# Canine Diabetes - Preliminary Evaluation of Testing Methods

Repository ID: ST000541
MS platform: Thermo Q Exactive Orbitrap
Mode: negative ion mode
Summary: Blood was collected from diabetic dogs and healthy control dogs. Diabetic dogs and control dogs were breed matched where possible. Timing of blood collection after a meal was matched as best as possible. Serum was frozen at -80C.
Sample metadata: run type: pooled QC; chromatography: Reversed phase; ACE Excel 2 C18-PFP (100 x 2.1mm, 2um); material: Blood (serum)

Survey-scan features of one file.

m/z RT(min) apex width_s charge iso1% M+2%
370.8860 0.62 1.6e5 1 - - -
554.8720 0.62 1.3e5 1 - - -
484.8679 0.62 1.2e5 3 - - -
206.9727 0.62 1.1e5 1 - - -
232.9144 0.62 1.1e5 1 - - -
224.9505 0.62 7.9e5 1 1 14 -
240.9280 0.62 7.8e5 1 - - -
440.8897 0.62 3.9e5 1 - - -
408.9346 0.62 2.5e5 1 1 37 -
422.8968 0.62 1.8e5 1 - - -
216.9385 0.62 1.7e5 1 - - -
286.9341 0.62 1.6e5 1 - - -
476.9222 0.62 1.4e5 1 - - -
438.8733 0.62 1.2e5 1 - - -
330.9258 0.62 1.1e5 1 - - -
328.9076 0.62 1.1e5 1 - - -
406.9190 0.62 1.0e5 1 - - -
308.9155 0.62 5.4e5 1 - - -
84.9902 0.62 4.4e5 3 - - -
292.9372 0.62 4.3e5 1 1 14 -
376.9026 0.62 3.5e5 1 - - -
360.9253 0.62 3.3e5 1 1 19 -
492.9002 0.62 3.1e5 1 - - -
560.8888 0.62 2.1e5 1 - - -
128.9805 0.62 1.8e5 2 - - -
628.8762 0.62 1.6e5 1 - - -
352.9092 0.62 1.4e5 1 - - -
576.8648 0.62 1.4e5 1 - - -
644.8546 0.62 1.1e5 1 - - -
268.9527 0.63 3.7e5 2 1 5 -
428.9131 0.63 1.7e5 1 1 21 -
496.9005 0.63 1.3e5 1 1 23 -
564.8873 0.63 1.3e5 1 - - -
514.8936 0.63 7.6e5 2 1 9 -
430.9284 0.63 7.3e5 2 1 23 17
224.9628 0.63 6.3e5 3 1 4 -
290.9344 0.63 5.5e5 4 1 7 -
498.9163 0.63 4.8e5 2 1 21 17
566.9032 0.63 3.9e5 2 1 26 19
634.8907 0.63 2.5e5 2 1 24 18
